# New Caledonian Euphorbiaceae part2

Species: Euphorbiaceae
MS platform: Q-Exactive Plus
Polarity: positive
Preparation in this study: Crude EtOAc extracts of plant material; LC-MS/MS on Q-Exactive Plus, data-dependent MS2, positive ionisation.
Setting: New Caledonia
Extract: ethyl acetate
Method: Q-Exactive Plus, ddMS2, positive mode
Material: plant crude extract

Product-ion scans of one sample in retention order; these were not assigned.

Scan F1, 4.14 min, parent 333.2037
x=217.120 y=999
x=301.177 y=315
x=80.024 y=257
x=333.202 y=124
x=161.094 y=122
x=147.079 y=110
x=64.933 y=109
x=189.125 y=107
x=218.124 y=103
x=188.117 y=96

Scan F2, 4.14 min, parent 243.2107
x=243.210 y=999
x=173.132 y=529
x=187.148 y=446
x=159.117 y=301
x=95.086 y=288
x=119.086 y=228
x=145.101 y=201
x=147.117 y=184
x=161.132 y=164
x=81.070 y=163

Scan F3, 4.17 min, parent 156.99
x=125.003 y=999
x=106.992 y=909
x=115.964 y=724
x=97.008 y=285
x=74.938 y=215
x=78.997 y=167
x=133.975 y=136
x=92.948 y=70
x=126.955 y=42
x=102.092 y=25

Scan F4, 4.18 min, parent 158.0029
x=106.992 y=999
x=125.003 y=845
x=128.951 y=260
x=97.008 y=245
x=55.935 y=202
x=78.997 y=200
x=115.964 y=157
x=135.945 y=129
x=117.960 y=103
x=74.938 y=64

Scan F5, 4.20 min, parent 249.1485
x=249.148 y=999
x=207.138 y=831
x=121.101 y=406
x=179.070 y=372
x=147.117 y=365
x=113.023 y=358
x=137.060 y=245
x=189.127 y=229
x=81.070 y=222
x=123.117 y=218

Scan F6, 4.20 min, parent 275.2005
x=133.101 y=999
x=275.200 y=988
x=105.070 y=898
x=147.117 y=847
x=119.086 y=828
x=91.054 y=442
x=95.086 y=410
x=81.070 y=396
x=145.101 y=379
x=93.070 y=367

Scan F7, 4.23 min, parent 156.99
x=125.003 y=999
x=106.992 y=935
x=115.964 y=729
x=97.008 y=305
x=74.938 y=206
x=78.998 y=179
x=133.975 y=116
x=92.948 y=70
x=126.955 y=40
x=102.092 y=28

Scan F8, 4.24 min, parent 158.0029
x=106.992 y=999
x=125.003 y=902
x=97.008 y=270
x=128.951 y=250
x=55.935 y=192
x=78.998 y=183
x=115.964 y=175
x=117.960 y=123
x=135.945 y=120
x=74.938 y=67

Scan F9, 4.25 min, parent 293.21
x=107.086 y=999
x=81.070 y=647
x=79.055 y=522
x=119.085 y=444
x=95.086 y=381
x=91.055 y=380
x=133.101 y=376
x=131.086 y=346
x=145.101 y=344
x=105.070 y=339

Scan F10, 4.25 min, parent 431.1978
x=220.087 y=999
x=431.197 y=886
x=313.144 y=517
x=237.113 y=220
x=195.092 y=109
x=314.148 y=93
x=221.090 y=83
x=65.884 y=21
x=119.060 y=19
x=81.070 y=14

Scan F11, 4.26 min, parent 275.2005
x=133.101 y=999
x=275.200 y=939
x=147.117 y=902
x=105.070 y=833
x=119.086 y=615
x=91.054 y=420
x=81.070 y=391
x=107.086 y=363
x=93.070 y=362
x=95.086 y=335

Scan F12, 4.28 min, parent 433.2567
x=217.120 y=999
x=301.177 y=786
x=177.088 y=260
x=161.057 y=221
x=221.090 y=114
x=243.135 y=98
x=220.088 y=88
x=401.229 y=66
x=302.181 y=57
x=95.086 y=55

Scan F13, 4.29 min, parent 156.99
x=125.003 y=999
x=106.992 y=939
x=115.964 y=695
x=97.008 y=284
x=74.938 y=204
x=78.998 y=167
x=133.975 y=120
x=92.948 y=65
x=126.955 y=38
x=113.964 y=27

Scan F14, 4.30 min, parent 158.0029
x=106.992 y=999
x=125.003 y=849
x=97.008 y=262
x=128.951 y=215
x=78.998 y=207
x=115.964 y=173
x=55.935 y=172
x=117.960 y=121
x=135.945 y=109
x=74.938 y=68

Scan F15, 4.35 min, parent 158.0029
x=106.992 y=999
x=125.003 y=925
x=97.008 y=277
x=128.951 y=240
x=78.997 y=197
x=115.964 y=188
x=55.935 y=182
x=117.960 y=129
x=135.945 y=114
x=74.938 y=67

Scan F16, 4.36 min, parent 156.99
x=125.003 y=999
x=106.992 y=965
x=115.964 y=785
x=97.008 y=299
x=74.938 y=226
x=78.997 y=173
x=133.975 y=128
x=92.948 y=77
x=126.955 y=41
x=102.092 y=26

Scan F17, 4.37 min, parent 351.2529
x=259.205 y=999
x=147.117 y=948
x=133.101 y=880
x=93.070 y=846
x=119.086 y=816
x=161.132 y=700
x=105.070 y=644
x=81.070 y=626
x=107.086 y=610
x=135.117 y=579

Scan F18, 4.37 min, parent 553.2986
x=553.297 y=999
x=185.043 y=111
x=483.217 y=89
x=331.100 y=82
x=391.246 y=70
x=201.037 y=34
x=535.294 y=30
x=415.196 y=28
x=275.073 y=26
x=148.086 y=18

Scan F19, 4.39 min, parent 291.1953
x=109.101 y=999
x=135.080 y=317
x=95.086 y=279
x=119.086 y=279
x=242.249 y=268
x=93.070 y=257
x=81.070 y=232
x=79.055 y=217
x=109.065 y=206
x=67.055 y=202

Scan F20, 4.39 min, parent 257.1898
x=121.101 y=999
x=257.189 y=492
x=199.148 y=400
x=173.132 y=245
x=157.101 y=207
x=135.080 y=186
x=145.101 y=184
x=159.117 y=167
x=213.163 y=146
x=143.085 y=141

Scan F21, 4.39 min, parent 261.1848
x=147.117 y=999
x=119.086 y=652
x=105.070 y=595
x=121.101 y=431
x=261.185 y=362
x=145.101 y=316
x=81.070 y=301
x=107.086 y=300
x=201.163 y=226
x=95.086 y=222

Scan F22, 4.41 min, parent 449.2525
x=217.120 y=999
x=149.057 y=158
x=218.122 y=96
x=317.171 y=41
x=299.162 y=30
x=403.203 y=26
x=432.660 y=26
x=129.085 y=21
x=133.102 y=20

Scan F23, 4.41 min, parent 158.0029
x=106.992 y=999
x=125.003 y=889
x=97.008 y=279
x=128.951 y=229
x=78.998 y=196
x=55.935 y=183
x=115.964 y=154
x=117.960 y=122
x=135.945 y=109
x=74.938 y=66

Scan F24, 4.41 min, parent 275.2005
x=235.169 y=999
x=133.101 y=736
x=119.086 y=652
x=95.086 y=601
x=173.132 y=559
x=275.200 y=545
x=147.117 y=519
x=121.101 y=516
x=107.086 y=514
x=105.070 y=505

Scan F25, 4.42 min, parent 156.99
x=125.003 y=999
x=106.992 y=937
x=115.964 y=785
x=97.008 y=298
x=74.938 y=218
x=78.997 y=183
x=133.975 y=137
x=92.948 y=86
x=126.956 y=34
x=102.092 y=24

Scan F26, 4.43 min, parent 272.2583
x=272.258 y=999
x=254.247 y=604
x=104.071 y=455
x=58.066 y=269
x=100.076 y=144
x=57.070 y=137
x=71.086 y=125
x=145.101 y=123
x=157.101 y=57
x=109.102 y=56

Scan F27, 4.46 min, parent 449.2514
x=161.057 y=999
x=217.120 y=834
x=149.057 y=468
x=243.135 y=295
x=383.219 y=215
x=257.151 y=162
x=317.171 y=160
x=299.162 y=150
x=177.088 y=57
x=249.109 y=57

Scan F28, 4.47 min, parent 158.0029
x=106.992 y=999
x=125.003 y=958
x=97.008 y=279
x=128.951 y=218
x=115.964 y=212
x=78.997 y=189
x=55.935 y=171
x=117.960 y=145
x=135.945 y=109
x=74.938 y=80

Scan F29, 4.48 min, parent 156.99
x=125.003 y=999
x=106.992 y=970
x=115.964 y=876
x=97.008 y=295
x=74.938 y=257
x=78.997 y=176
x=133.975 y=150
x=92.948 y=87
x=126.956 y=34
x=113.964 y=27

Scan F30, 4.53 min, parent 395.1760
x=98.097 y=999
x=311.117 y=493
x=182.154 y=151
x=312.120 y=49
x=395.177 y=31
x=99.100 y=26
x=57.071 y=16
x=329.195 y=15
x=85.065 y=13
x=96.081 y=11
